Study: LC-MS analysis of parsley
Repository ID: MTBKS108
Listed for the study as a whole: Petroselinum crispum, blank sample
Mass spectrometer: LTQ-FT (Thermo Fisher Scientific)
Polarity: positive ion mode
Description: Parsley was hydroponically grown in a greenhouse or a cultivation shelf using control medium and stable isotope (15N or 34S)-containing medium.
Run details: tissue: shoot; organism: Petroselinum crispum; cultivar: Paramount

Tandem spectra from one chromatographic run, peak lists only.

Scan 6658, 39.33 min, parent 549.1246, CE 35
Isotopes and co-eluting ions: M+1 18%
301.1393 Th, 999
505.1631 Th, 49

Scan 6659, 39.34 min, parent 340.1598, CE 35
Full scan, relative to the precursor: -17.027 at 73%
230.9737 Th, 72
248.9279 Th, 999
321.2986 Th, 84
322.2305 Th, 212
322.8640 Th, 195

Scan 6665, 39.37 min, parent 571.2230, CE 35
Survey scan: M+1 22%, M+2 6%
231.0255 Th, 229
249.1785 Th, 117
302.9744 Th, 89
323.2497 Th, 154
335.1907 Th, 201
338.9375 Th, 80
359.0182 Th, 281
377.1766 Th, 943
379.0870 Th, 97
389.2902 Th, 242
394.9642 Th, 690
397.2107 Th, 88
406.9934 Th, 267
408.3137 Th, 86
409.4586 Th, 283
410.2904 Th, 420
424.6944 Th, 633
439.3223 Th, 84
449.2087 Th, 190
483.2034 Th, 80
495.2180 Th, 83
509.4471 Th, 88
525.5681 Th, 102
527.3879 Th, 173
530.6959 Th, 88
534.7506 Th, 138
552.0980 Th, 207
553.1544 Th, 999

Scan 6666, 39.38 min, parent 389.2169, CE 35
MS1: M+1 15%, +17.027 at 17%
130.9611 Th, 47
141.1057 Th, 73
149.1837 Th, 41
169.1737 Th, 122
189.0029 Th, 51
191.1511 Th, 69
195.1574 Th, 41
207.0728 Th, 115
209.2112 Th, 185
215.2446 Th, 62
223.0028 Th, 37
227.2044 Th, 811
285.2769 Th, 54
286.8095 Th, 44
302.7645 Th, 41
317.6887 Th, 65
329.1848 Th, 37
341.3768 Th, 47
343.1197 Th, 67
345.2355 Th, 60
347.3212 Th, 37
353.3149 Th, 101
357.2379 Th, 110
359.2346 Th, 38
368.3972 Th, 39
371.3116 Th, 999
373.8633 Th, 62
379.7198 Th, 47

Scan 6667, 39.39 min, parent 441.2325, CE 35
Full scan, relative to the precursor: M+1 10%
146.9577 Th, 129
193.1202 Th, 108
259.1537 Th, 59
276.0414 Th, 67
279.0827 Th, 172
289.0663 Th, 294
305.1390 Th, 79
309.1578 Th, 128
311.2482 Th, 61
319.1320 Th, 229
327.2617 Th, 47
333.3218 Th, 53
337.1593 Th, 72
360.1334 Th, 67
361.3020 Th, 48
375.4571 Th, 51
379.3028 Th, 64
381.3291 Th, 51
387.1946 Th, 55
394.8369 Th, 137
397.1690 Th, 861
403.7605 Th, 46
405.3984 Th, 131
423.2739 Th, 999
424.6723 Th, 74
425.6578 Th, 75
431.3098 Th, 86
432.0929 Th, 160

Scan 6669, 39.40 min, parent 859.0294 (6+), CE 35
607.5270 Th, 66
625.3842 Th, 34
757.6953 Th, 277
758.3367 Th, 111
800.9451 Th, 69
801.6722 Th, 51
827.8104 Th, 30
829.4577 Th, 32
834.6733 Th, 35
840.7203 Th, 41
843.3643 Th, 91
901.9535 Th, 45
902.5987 Th, 36
905.2813 Th, 381
905.8899 Th, 999
907.0651 Th, 36
928.5900 Th, 221
949.0323 Th, 130
971.0767 Th, 35
971.9431 Th, 41
1027.3679 Th, 33
1035.8508 Th, 112
1036.4559 Th, 77
1053.5308 Th, 33
1082.5013 Th, 94
1127.3789 Th, 61
1131.9835 Th, 126

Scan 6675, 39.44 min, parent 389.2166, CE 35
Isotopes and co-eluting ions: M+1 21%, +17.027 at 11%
169.1235 Th, 215
191.0649 Th, 47
209.1633 Th, 171
227.1216 Th, 999
287.2039 Th, 30
343.3618 Th, 52
345.2650 Th, 42
347.2301 Th, 31
353.0019 Th, 38
357.0652 Th, 42
359.2736 Th, 31
366.0896 Th, 32
371.1413 Th, 358
380.4302 Th, 42

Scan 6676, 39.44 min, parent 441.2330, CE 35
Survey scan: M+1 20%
129.0419 Th, 62
147.0119 Th, 200
193.1460 Th, 100
259.0264 Th, 35
271.2960 Th, 57
275.2678 Th, 84
276.0650 Th, 54
279.1719 Th, 152
289.0808 Th, 345
307.2715 Th, 36
308.2350 Th, 81
309.0092 Th, 283
319.2858 Th, 89
335.0369 Th, 39
353.0473 Th, 79
355.0250 Th, 34
377.1050 Th, 40
381.2834 Th, 43
387.1248 Th, 51
395.2547 Th, 124
397.2539 Th, 570
400.0636 Th, 34
403.2265 Th, 31
405.3234 Th, 152
422.3188 Th, 214
423.2273 Th, 999
424.6782 Th, 35
431.8186 Th, 90

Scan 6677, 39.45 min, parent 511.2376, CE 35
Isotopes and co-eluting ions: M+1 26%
207.0411 Th, 80
231.1131 Th, 216
248.9469 Th, 47
261.1588 Th, 45
331.3273 Th, 206
335.0192 Th, 250
341.0438 Th, 58
348.4230 Th, 64
349.2344 Th, 383
351.3200 Th, 44
362.7231 Th, 49
369.3578 Th, 124
379.2158 Th, 57
388.2328 Th, 44
425.2842 Th, 79
429.4128 Th, 44
433.2122 Th, 51
436.8314 Th, 47
441.0339 Th, 59
451.1260 Th, 63
457.3438 Th, 41
465.2050 Th, 49
467.1564 Th, 148
472.9997 Th, 78
475.4128 Th, 191
492.6639 Th, 153
493.3701 Th, 999
502.3144 Th, 141

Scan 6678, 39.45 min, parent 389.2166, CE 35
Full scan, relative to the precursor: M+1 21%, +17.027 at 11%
117.0801 Th, 115
165.0569 Th, 30
172.9614 Th, 66
192.9150 Th, 33
215.1834 Th, 631
228.2589 Th, 92
233.0426 Th, 51
257.1734 Th, 34
273.2312 Th, 35
277.1972 Th, 44
284.0392 Th, 186
310.3772 Th, 83
318.2460 Th, 283
319.0483 Th, 107
332.1079 Th, 999
332.7408 Th, 127
337.0080 Th, 187
354.1218 Th, 59
355.0195 Th, 70
358.2882 Th, 33
366.1901 Th, 31
367.0482 Th, 33
372.2663 Th, 190
381.1815 Th, 67

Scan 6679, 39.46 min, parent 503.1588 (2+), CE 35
180.9792 Th, 80
193.0609 Th, 40
310.4504 Th, 111
311.0794 Th, 999
341.1346 Th, 111
346.2089 Th, 43
485.2748 Th, 71

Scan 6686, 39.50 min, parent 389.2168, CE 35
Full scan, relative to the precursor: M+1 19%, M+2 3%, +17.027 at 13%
169.1114 Th, 157
191.1586 Th, 47
209.1225 Th, 143
227.1188 Th, 999
329.1289 Th, 33
331.0865 Th, 66
370.4457 Th, 33
371.1713 Th, 229
372.1626 Th, 33
380.1496 Th, 30

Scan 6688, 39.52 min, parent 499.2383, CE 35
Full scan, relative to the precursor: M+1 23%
145.1060 Th, 67
161.0266 Th, 254
289.1115 Th, 75
297.2090 Th, 129
300.9190 Th, 87
315.2949 Th, 100
317.3251 Th, 89
318.8181 Th, 145
320.8042 Th, 546
322.9646 Th, 86
333.2293 Th, 174
334.2921 Th, 158
337.2279 Th, 160
338.9921 Th, 224
343.1298 Th, 172
365.1595 Th, 66
367.1355 Th, 98
375.7246 Th, 82
413.4942 Th, 71
427.3344 Th, 131
433.2259 Th, 120
451.2548 Th, 64
453.1927 Th, 64
453.9685 Th, 69
455.2447 Th, 208
463.3297 Th, 158
481.3336 Th, 999
490.4574 Th, 125

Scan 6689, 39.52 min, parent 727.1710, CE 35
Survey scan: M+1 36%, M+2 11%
274.2531 Th, 75
277.2031 Th, 118
317.0632 Th, 999
318.1530 Th, 495
357.2076 Th, 123
359.0830 Th, 109
433.1265 Th, 66
443.3560 Th, 116
461.2957 Th, 92
476.5354 Th, 61
479.1399 Th, 565
480.2892 Th, 368
492.4882 Th, 67
535.3768 Th, 70
547.1475 Th, 189
548.2176 Th, 103
565.2504 Th, 580
566.2866 Th, 556
595.2916 Th, 78
605.2062 Th, 114
646.7560 Th, 112
673.2394 Th, 77
678.5468 Th, 113
680.2323 Th, 88
684.4323 Th, 67
691.3324 Th, 104
709.5093 Th, 510
710.2970 Th, 207

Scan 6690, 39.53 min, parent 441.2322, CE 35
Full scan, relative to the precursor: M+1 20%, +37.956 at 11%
146.8254 Th, 105
175.0565 Th, 44
192.9560 Th, 159
261.1009 Th, 58
277.1172 Th, 44
279.0260 Th, 159
280.6922 Th, 45
289.0185 Th, 388
295.2622 Th, 44
303.0461 Th, 44
308.9222 Th, 269
311.2507 Th, 44
318.2377 Th, 83
319.2610 Th, 140
321.0024 Th, 54
361.3043 Th, 56
365.7010 Th, 42
377.0605 Th, 56
378.7881 Th, 48
395.2339 Th, 143
397.2685 Th, 690
400.1075 Th, 89
405.2280 Th, 87
408.7929 Th, 37
422.3303 Th, 316
423.1893 Th, 999
423.9814 Th, 43
432.0624 Th, 170

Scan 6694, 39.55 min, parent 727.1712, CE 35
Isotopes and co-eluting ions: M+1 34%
317.1348 Th, 791
425.1605 Th, 51
479.0665 Th, 534
551.5278 Th, 51
559.8301 Th, 32
565.1994 Th, 999
655.4670 Th, 33
664.6042 Th, 38
695.3495 Th, 53
708.3716 Th, 104
709.3562 Th, 169
718.0453 Th, 32

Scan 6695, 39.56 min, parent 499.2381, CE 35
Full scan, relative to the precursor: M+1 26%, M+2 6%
142.9346 Th, 116
160.9812 Th, 352
187.1979 Th, 181
315.3114 Th, 123
316.2749 Th, 101
317.3081 Th, 121
319.0844 Th, 240
320.7118 Th, 327
322.7735 Th, 178
333.1668 Th, 184
334.2584 Th, 192
335.1638 Th, 209
336.2335 Th, 80
337.1890 Th, 274
339.0119 Th, 505
343.1405 Th, 253
367.1509 Th, 77
375.1301 Th, 82
411.1706 Th, 137
414.7224 Th, 123
433.4957 Th, 85
437.3600 Th, 89
455.3158 Th, 368
463.2782 Th, 200
481.2986 Th, 999
482.3565 Th, 86
487.5138 Th, 100
489.7672 Th, 109

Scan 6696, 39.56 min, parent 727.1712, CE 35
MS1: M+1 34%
317.0515 Th, 875
318.1116 Th, 680
359.0175 Th, 114
360.2579 Th, 161
425.2040 Th, 154
479.1414 Th, 883
480.1500 Th, 603
533.2615 Th, 166
547.5230 Th, 181
565.1405 Th, 983
566.1819 Th, 999
586.4647 Th, 217
595.2682 Th, 200
601.5596 Th, 316
610.1776 Th, 237
638.4792 Th, 201
641.7974 Th, 182
651.0298 Th, 140
666.5032 Th, 304
674.6817 Th, 171
678.4385 Th, 208
683.3153 Th, 193
684.2709 Th, 176
696.2665 Th, 179
709.3626 Th, 990
710.3790 Th, 169
713.3317 Th, 170
718.5211 Th, 159

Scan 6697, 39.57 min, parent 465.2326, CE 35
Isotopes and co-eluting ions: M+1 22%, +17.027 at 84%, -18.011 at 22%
135.1308 Th, 63
153.0273 Th, 180
170.8641 Th, 95
198.9901 Th, 115
231.0545 Th, 69
259.1136 Th, 72
267.1935 Th, 71
294.9799 Th, 247
301.1854 Th, 86
302.2574 Th, 222
303.0668 Th, 452
317.2115 Th, 76
332.3714 Th, 92
333.2068 Th, 375
335.1631 Th, 66
341.1279 Th, 64
383.0524 Th, 65
384.2151 Th, 69
419.2022 Th, 200
420.2989 Th, 222
421.2493 Th, 163
427.7173 Th, 73
429.1505 Th, 257
433.1343 Th, 61
441.3199 Th, 75
447.2218 Th, 999
455.6826 Th, 70
456.3050 Th, 75

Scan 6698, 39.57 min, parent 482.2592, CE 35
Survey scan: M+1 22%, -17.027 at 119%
205.1236 Th, 138
267.0380 Th, 144
285.1018 Th, 164
301.1382 Th, 217
306.3512 Th, 97
314.8543 Th, 212
320.1557 Th, 100
333.1735 Th, 250
342.1310 Th, 340
345.2389 Th, 114
351.0649 Th, 116
359.1229 Th, 302
360.1320 Th, 457
363.2132 Th, 104
364.3177 Th, 142
376.2431 Th, 106
378.2857 Th, 156
382.2715 Th, 942
406.1031 Th, 262
406.8834 Th, 112
437.3476 Th, 370
438.3162 Th, 516
446.7740 Th, 354
463.2823 Th, 311
464.2194 Th, 999
465.2825 Th, 229
472.7658 Th, 119
473.4442 Th, 170

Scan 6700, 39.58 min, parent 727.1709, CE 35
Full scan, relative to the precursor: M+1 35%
302.0939 Th, 51
317.1386 Th, 739
343.0508 Th, 40
359.1754 Th, 67
424.6504 Th, 30
433.1681 Th, 35
461.0861 Th, 69
479.2267 Th, 587
495.5488 Th, 40
547.2244 Th, 36
549.4813 Th, 38
565.2326 Th, 999
584.9423 Th, 36
595.2315 Th, 53
631.7448 Th, 32
632.6401 Th, 41
635.3231 Th, 35
636.4580 Th, 34
683.4365 Th, 80
686.2248 Th, 55
690.5696 Th, 49
691.2752 Th, 44
692.8547 Th, 38
694.2981 Th, 77
695.2835 Th, 59
708.4733 Th, 190
709.3231 Th, 262
711.2444 Th, 53

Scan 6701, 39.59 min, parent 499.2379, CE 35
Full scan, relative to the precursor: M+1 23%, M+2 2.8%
161.1098 Th, 151
163.0389 Th, 88
284.2463 Th, 62
289.2322 Th, 96
297.2755 Th, 104
316.2655 Th, 107
317.2911 Th, 238
319.0345 Th, 255
320.8907 Th, 438
322.6866 Th, 267
333.3135 Th, 143
334.2957 Th, 76
337.1948 Th, 123
338.8186 Th, 241
343.2274 Th, 191
367.3674 Th, 78
369.1693 Th, 111
399.0446 Th, 61
408.4962 Th, 69
419.4340 Th, 80
435.3790 Th, 75
437.3000 Th, 129
439.4165 Th, 151
463.2256 Th, 185
466.4935 Th, 80
480.2834 Th, 90
481.2632 Th, 999
489.6580 Th, 236

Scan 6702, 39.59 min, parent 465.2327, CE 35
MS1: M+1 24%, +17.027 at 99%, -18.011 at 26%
135.1259 Th, 120
153.0760 Th, 151
211.1939 Th, 94
219.0939 Th, 116
258.8203 Th, 103
267.0775 Th, 145
285.1070 Th, 121
295.0136 Th, 347
301.3216 Th, 142
302.2438 Th, 230
303.2259 Th, 511
312.9894 Th, 109
315.1628 Th, 99
333.0209 Th, 594
335.1462 Th, 225
377.3851 Th, 113
379.3172 Th, 158
384.1587 Th, 133
389.1525 Th, 149
401.2832 Th, 107
403.4670 Th, 142
419.1483 Th, 135
420.3051 Th, 141
421.2939 Th, 285
429.2225 Th, 390
446.7547 Th, 634
447.4055 Th, 999
456.1173 Th, 256

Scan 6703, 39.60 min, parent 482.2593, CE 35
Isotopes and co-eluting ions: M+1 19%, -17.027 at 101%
285.1721 Th, 140
290.2905 Th, 154
294.9641 Th, 231
301.3674 Th, 119
305.2191 Th, 102
307.1467 Th, 108
312.0572 Th, 120
314.7982 Th, 104
320.0450 Th, 126
333.1071 Th, 484
342.2009 Th, 538
352.2510 Th, 166
360.1911 Th, 527
365.0041 Th, 113
382.3344 Th, 683
405.3961 Th, 99
406.2165 Th, 527
416.3904 Th, 148
429.2722 Th, 189
436.1087 Th, 143
437.5200 Th, 486
438.4522 Th, 329
446.7843 Th, 237
449.4848 Th, 140
462.7053 Th, 221
464.3570 Th, 999
472.5181 Th, 136
473.4637 Th, 115

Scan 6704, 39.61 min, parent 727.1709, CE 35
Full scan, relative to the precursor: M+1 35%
317.1306 Th, 999
318.2505 Th, 434
389.1918 Th, 97
436.5344 Th, 105
479.2170 Th, 580
480.1948 Th, 354
547.5176 Th, 62
548.2850 Th, 102
551.4578 Th, 84
554.8289 Th, 58
565.2784 Th, 872
566.2015 Th, 286
589.2591 Th, 76
595.1545 Th, 77
607.0499 Th, 55
626.6329 Th, 79
640.3348 Th, 73
641.3244 Th, 59
654.3024 Th, 125
658.8541 Th, 57
682.1689 Th, 77
683.5247 Th, 162
694.7661 Th, 243
695.5711 Th, 78
699.5068 Th, 103
709.1938 Th, 296
710.3593 Th, 183
712.9496 Th, 68

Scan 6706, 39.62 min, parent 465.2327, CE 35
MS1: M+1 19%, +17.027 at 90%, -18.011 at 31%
135.0876 Th, 111
153.0847 Th, 106
199.1799 Th, 75
285.0077 Th, 98
295.1024 Th, 231
297.0959 Th, 93
301.0735 Th, 162
302.0365 Th, 144
303.1483 Th, 380
311.2381 Th, 64
315.1480 Th, 81
317.3184 Th, 61
333.1978 Th, 324
335.1783 Th, 122
371.1785 Th, 68
380.3112 Th, 130
392.2389 Th, 58
399.1846 Th, 92
405.3515 Th, 112
419.1511 Th, 85
420.3416 Th, 310
421.3980 Th, 168
429.1979 Th, 232
441.4481 Th, 243
446.4872 Th, 150
447.2349 Th, 999
455.1726 Th, 70
456.2299 Th, 259

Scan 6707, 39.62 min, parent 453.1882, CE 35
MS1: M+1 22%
144.9909 Th, 128
271.1212 Th, 319
289.1355 Th, 999
307.2899 Th, 61
409.2726 Th, 54

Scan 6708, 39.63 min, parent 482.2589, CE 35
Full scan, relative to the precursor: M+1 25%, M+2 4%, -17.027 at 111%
285.1935 Th, 107
295.1268 Th, 202
309.3106 Th, 123
315.1640 Th, 160
320.0338 Th, 160
333.0766 Th, 309
334.0002 Th, 111
335.0977 Th, 303
341.0873 Th, 101
342.3402 Th, 216
359.2892 Th, 95
359.9391 Th, 217
378.3332 Th, 101
382.3372 Th, 289
406.3570 Th, 508
407.4096 Th, 205
418.0526 Th, 114
418.9997 Th, 168
428.9552 Th, 106
437.3736 Th, 218
438.3800 Th, 165
446.3004 Th, 161
447.2092 Th, 132
463.5265 Th, 210
464.2798 Th, 999
465.5073 Th, 236
472.8598 Th, 177
473.9500 Th, 109

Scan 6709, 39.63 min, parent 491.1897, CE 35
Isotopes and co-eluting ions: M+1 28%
161.0583 Th, 221
162.9889 Th, 398
187.1151 Th, 105
217.0888 Th, 202
242.2821 Th, 75
243.1427 Th, 159
291.1989 Th, 83
301.3121 Th, 91
311.1719 Th, 232
323.1815 Th, 313
325.2138 Th, 80
329.2804 Th, 100
341.1224 Th, 148
343.3788 Th, 73
359.2180 Th, 65
361.3137 Th, 66
424.8526 Th, 131
428.2207 Th, 93
429.3229 Th, 70
431.4524 Th, 56
437.3673 Th, 70
446.2324 Th, 235
447.2678 Th, 148
454.4256 Th, 90
455.2376 Th, 484
472.3414 Th, 352
473.2461 Th, 999
480.4358 Th, 111

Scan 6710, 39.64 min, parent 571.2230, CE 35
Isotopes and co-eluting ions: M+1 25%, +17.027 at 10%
175.1905 Th, 99
230.9819 Th, 128
233.2420 Th, 120
357.8445 Th, 107
358.9882 Th, 108
377.1636 Th, 337
378.2344 Th, 210
394.9992 Th, 367
424.8308 Th, 99
425.8730 Th, 135
449.2491 Th, 107
450.3621 Th, 188
451.2819 Th, 281
456.4783 Th, 118
463.2434 Th, 100
481.2715 Th, 125
513.2598 Th, 124
515.4199 Th, 158
527.3293 Th, 149
533.4252 Th, 113
535.7098 Th, 152
540.8615 Th, 260
548.7061 Th, 131
553.3189 Th, 999
554.3253 Th, 591
555.3909 Th, 256
559.7239 Th, 138
562.4196 Th, 99

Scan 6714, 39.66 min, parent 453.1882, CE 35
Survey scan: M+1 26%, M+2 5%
144.9953 Th, 127
271.1823 Th, 316
289.1283 Th, 999
307.2677 Th, 69
409.3495 Th, 64

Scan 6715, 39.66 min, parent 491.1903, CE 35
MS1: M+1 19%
161.0493 Th, 236
162.9899 Th, 497
175.0393 Th, 83
187.0563 Th, 100
212.9248 Th, 50
217.1190 Th, 80
242.0942 Th, 223
243.1216 Th, 147
259.1439 Th, 62
263.1375 Th, 55
291.0816 Th, 54
311.0962 Th, 292
323.3002 Th, 353
341.2130 Th, 171
343.2724 Th, 134
353.2091 Th, 116
361.1983 Th, 151
425.3015 Th, 46
437.1456 Th, 64
443.2316 Th, 70
445.5311 Th, 47
446.4542 Th, 96
447.2957 Th, 71
454.3349 Th, 88
455.1873 Th, 479
459.0321 Th, 61
472.2252 Th, 278
473.3319 Th, 999

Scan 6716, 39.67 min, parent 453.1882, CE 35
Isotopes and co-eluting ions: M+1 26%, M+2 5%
145.0273 Th, 102
271.1697 Th, 297
272.2231 Th, 44
289.1778 Th, 999
290.2646 Th, 127
307.2253 Th, 62
409.2410 Th, 56

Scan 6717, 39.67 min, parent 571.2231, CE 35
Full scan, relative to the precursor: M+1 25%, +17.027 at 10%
359.1043 Th, 226
377.0487 Th, 430
378.1303 Th, 239
380.4160 Th, 180
395.0631 Th, 240
396.1472 Th, 126
409.3047 Th, 124
410.1991 Th, 124
411.4261 Th, 127
424.7117 Th, 258
432.4380 Th, 90
437.1824 Th, 92
438.1697 Th, 139
446.3926 Th, 97
450.2730 Th, 160
451.2596 Th, 125
478.4651 Th, 129
481.4980 Th, 151
507.1979 Th, 101
510.2117 Th, 103
519.2050 Th, 104
528.3141 Th, 147
535.5870 Th, 255
536.7117 Th, 91
553.1316 Th, 557
554.1588 Th, 999
555.3453 Th, 144
559.5029 Th, 306

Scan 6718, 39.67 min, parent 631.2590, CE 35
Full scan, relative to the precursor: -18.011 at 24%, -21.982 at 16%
183.0488 Th, 132
306.9227 Th, 128
347.2640 Th, 101
392.1738 Th, 117
437.2574 Th, 204
451.0623 Th, 101
454.0573 Th, 278
455.3839 Th, 491
465.2198 Th, 165
469.3068 Th, 290
483.4614 Th, 289
499.1931 Th, 215
501.3192 Th, 207
518.2256 Th, 103
554.9031 Th, 100
577.1710 Th, 154
578.5223 Th, 194
581.6286 Th, 132
587.3282 Th, 325
595.2911 Th, 123
600.5674 Th, 273
606.5715 Th, 109
607.2863 Th, 105
611.2365 Th, 97
612.4345 Th, 374
613.2648 Th, 999
613.8668 Th, 207
622.3461 Th, 141

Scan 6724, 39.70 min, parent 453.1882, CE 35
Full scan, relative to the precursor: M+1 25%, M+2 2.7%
144.9901 Th, 116
271.1654 Th, 346
289.0873 Th, 999
307.1698 Th, 61
391.2851 Th, 36
409.3105 Th, 59

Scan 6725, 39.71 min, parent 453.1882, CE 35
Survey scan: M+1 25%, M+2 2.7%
145.1040 Th, 119
271.1036 Th, 318
272.1307 Th, 55
289.1450 Th, 999
290.1211 Th, 143
307.2607 Th, 47
409.2413 Th, 52

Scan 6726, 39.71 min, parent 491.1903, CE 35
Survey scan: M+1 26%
161.0236 Th, 243
163.0684 Th, 405
202.7793 Th, 49
217.0556 Th, 82
242.1895 Th, 169
243.1454 Th, 130
263.1221 Th, 51
283.1229 Th, 57
311.1469 Th, 377
318.9188 Th, 56
323.1122 Th, 205
329.1406 Th, 80
341.2027 Th, 169
343.1866 Th, 120
359.0707 Th, 50
361.1658 Th, 178
369.4353 Th, 79
414.9596 Th, 54
425.0775 Th, 128
427.3363 Th, 48
429.3020 Th, 48
437.3747 Th, 116
443.3304 Th, 73
445.2962 Th, 57
446.2765 Th, 63
455.3685 Th, 311
472.2279 Th, 248
473.2304 Th, 999

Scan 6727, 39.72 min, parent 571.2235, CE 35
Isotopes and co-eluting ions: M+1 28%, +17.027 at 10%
231.0596 Th, 164
232.2780 Th, 90
269.0920 Th, 86
305.2454 Th, 92
361.3855 Th, 84
377.0231 Th, 343
378.0150 Th, 182
389.1047 Th, 71
395.1233 Th, 328
396.0001 Th, 165
407.2002 Th, 289
410.4472 Th, 88
423.4976 Th, 89
424.7963 Th, 285
425.9910 Th, 84
439.2907 Th, 75
450.2254 Th, 250
451.1708 Th, 151
477.0426 Th, 120
498.2540 Th, 91
511.5599 Th, 83
527.1824 Th, 130
535.3170 Th, 105
542.2094 Th, 108
547.6987 Th, 90
552.7028 Th, 186
553.4271 Th, 999
554.3915 Th, 355

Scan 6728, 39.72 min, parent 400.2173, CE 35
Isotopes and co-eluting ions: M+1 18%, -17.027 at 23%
115.0605 Th, 64
131.0862 Th, 54
161.1552 Th, 74
162.9829 Th, 44
219.9585 Th, 43
220.9781 Th, 128
238.2018 Th, 39
240.8765 Th, 39
245.0563 Th, 54
250.7598 Th, 249
258.7736 Th, 357
283.3368 Th, 163
289.0839 Th, 44
294.1712 Th, 87
295.0105 Th, 792
308.2763 Th, 37
310.1560 Th, 146
316.3787 Th, 809
318.3840 Th, 842
321.3491 Th, 160
322.6580 Th, 47
332.1943 Th, 999
332.8109 Th, 302
367.3700 Th, 90
381.1931 Th, 299
381.9883 Th, 237
382.8322 Th, 607
390.6992 Th, 43

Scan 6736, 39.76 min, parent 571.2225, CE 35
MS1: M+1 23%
212.9275 Th, 90
231.0164 Th, 238
248.9140 Th, 101
305.1645 Th, 50
315.2314 Th, 43
323.0601 Th, 120
341.0822 Th, 85
359.1597 Th, 248
377.1310 Th, 999
388.9578 Th, 92
395.1375 Th, 391
406.4628 Th, 92
407.1779 Th, 131
409.2988 Th, 52
424.3196 Th, 70
424.9657 Th, 274
437.0457 Th, 275
438.7012 Th, 54
449.1711 Th, 70
495.1794 Th, 84
509.0258 Th, 56
516.9796 Th, 56
527.3688 Th, 91
534.5710 Th, 43
535.4045 Th, 120
552.3864 Th, 223
553.2546 Th, 755
562.3182 Th, 102

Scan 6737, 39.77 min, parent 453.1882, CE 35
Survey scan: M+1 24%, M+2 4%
145.0547 Th, 114
271.1562 Th, 322
272.2127 Th, 97
289.1697 Th, 999
290.1684 Th, 213
307.2723 Th, 58
409.2156 Th, 54

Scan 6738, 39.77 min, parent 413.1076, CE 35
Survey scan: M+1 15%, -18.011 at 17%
309.1865 Th, 149
327.3523 Th, 33
377.1819 Th, 125
394.3545 Th, 149
395.1097 Th, 999

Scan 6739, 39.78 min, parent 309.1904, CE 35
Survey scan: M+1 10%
129.1166 Th, 62
140.9667 Th, 41
146.8953 Th, 334
161.1489 Th, 47
164.9497 Th, 53
175.1183 Th, 41
179.1528 Th, 214
187.1350 Th, 81
199.2110 Th, 41
203.1480 Th, 60
210.9844 Th, 44
231.2310 Th, 53
245.0876 Th, 83
247.2160 Th, 42
249.1191 Th, 106
250.8497 Th, 58
263.2750 Th, 204
265.2494 Th, 49
266.2984 Th, 42
273.1011 Th, 91
277.1454 Th, 184
281.1541 Th, 223
286.8455 Th, 44
288.7542 Th, 88
291.1512 Th, 999
291.9185 Th, 50
294.2108 Th, 171
300.2410 Th, 59

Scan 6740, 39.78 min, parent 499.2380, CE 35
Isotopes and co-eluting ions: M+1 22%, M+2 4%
144.0729 Th, 145
144.9981 Th, 54
257.1238 Th, 58
270.2976 Th, 58
305.3651 Th, 54
317.2722 Th, 91
318.3876 Th, 68
323.8136 Th, 58
338.2234 Th, 112
344.2559 Th, 104
351.4174 Th, 60
353.9597 Th, 140
365.1611 Th, 69
368.1326 Th, 90
369.2298 Th, 158
382.2253 Th, 62
384.3057 Th, 72
413.2464 Th, 178
420.3960 Th, 130
428.3110 Th, 286
436.6930 Th, 67
439.0343 Th, 92
442.3171 Th, 686
462.1615 Th, 65
464.4175 Th, 56
472.3775 Th, 65
482.2265 Th, 999
490.8077 Th, 139

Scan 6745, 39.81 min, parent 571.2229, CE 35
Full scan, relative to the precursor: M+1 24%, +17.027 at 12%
231.0967 Th, 229
248.9486 Th, 74
305.1996 Th, 56
315.2678 Th, 73
341.0225 Th, 102
359.0248 Th, 268
373.0837 Th, 67
376.9432 Th, 999
394.9276 Th, 642
405.7722 Th, 72
406.7832 Th, 302
407.4256 Th, 72
409.3410 Th, 46
421.3151 Th, 44
424.8772 Th, 486
437.0869 Th, 119
439.2360 Th, 59
449.3401 Th, 128
508.6005 Th, 46
509.3603 Th, 67
512.0051 Th, 50
517.0416 Th, 64
525.3906 Th, 48
535.0660 Th, 277
542.5488 Th, 104
552.6406 Th, 335
553.3766 Th, 656
562.3854 Th, 184

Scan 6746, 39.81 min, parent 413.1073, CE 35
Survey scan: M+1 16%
146.9593 Th, 33
309.2481 Th, 120
359.0811 Th, 36
377.2860 Th, 107
395.0003 Th, 999

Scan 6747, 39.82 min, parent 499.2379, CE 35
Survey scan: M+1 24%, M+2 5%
146.8633 Th, 62
183.1427 Th, 272
184.1308 Th, 204
229.9206 Th, 65
257.9879 Th, 84
308.0595 Th, 198
308.9907 Th, 110
328.2091 Th, 87
334.2521 Th, 87
337.3755 Th, 97
338.3573 Th, 155
340.0489 Th, 131
401.2549 Th, 62
410.2520 Th, 78
411.9069 Th, 110
432.9554 Th, 85
436.3112 Th, 65
440.4236 Th, 73
442.3356 Th, 696
443.1851 Th, 79
454.3291 Th, 76
456.2238 Th, 132
462.4164 Th, 113
469.3593 Th, 131
473.3811 Th, 89
475.9054 Th, 122
482.2428 Th, 999
491.3426 Th, 361

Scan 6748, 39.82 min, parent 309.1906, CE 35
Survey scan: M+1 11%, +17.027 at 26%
119.0995 Th, 76
129.0360 Th, 172
131.0443 Th, 76
137.0985 Th, 59
147.0167 Th, 412
164.8431 Th, 82
174.8613 Th, 57
179.0589 Th, 235
193.0063 Th, 202
207.0722 Th, 54
209.1041 Th, 67
217.0438 Th, 57
223.1152 Th, 68
227.1624 Th, 53
245.1452 Th, 74
247.2285 Th, 78
249.1446 Th, 244
263.1464 Th, 295
265.0590 Th, 65
267.1656 Th, 60
273.1841 Th, 133
277.1185 Th, 56
281.2361 Th, 352
285.1258 Th, 61
291.1968 Th, 999
292.2607 Th, 53
294.1908 Th, 139
300.2386 Th, 109

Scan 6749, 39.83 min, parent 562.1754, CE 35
327.1587 Th, 37
345.0195 Th, 121
359.0057 Th, 49
377.1752 Th, 185
380.9797 Th, 47
395.0374 Th, 999
411.9123 Th, 32
412.9131 Th, 463
543.2662 Th, 40

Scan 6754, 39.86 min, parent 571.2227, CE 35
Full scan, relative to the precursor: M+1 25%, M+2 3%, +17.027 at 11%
231.0462 Th, 389
249.0344 Th, 102
303.1949 Th, 77
307.1729 Th, 77
311.2643 Th, 46
322.9778 Th, 95
358.9988 Th, 198
365.3412 Th, 54
377.0629 Th, 783
385.4268 Th, 61
389.0470 Th, 190
394.9792 Th, 487
407.0799 Th, 297
416.9215 Th, 63
424.6864 Th, 272
437.2410 Th, 51
449.2266 Th, 158
463.4064 Th, 48
504.8858 Th, 76
508.7000 Th, 70
509.3841 Th, 59
517.3475 Th, 46
527.5016 Th, 120
535.0606 Th, 155
538.2463 Th, 74
552.0115 Th, 57
553.0889 Th, 999
562.2350 Th, 186
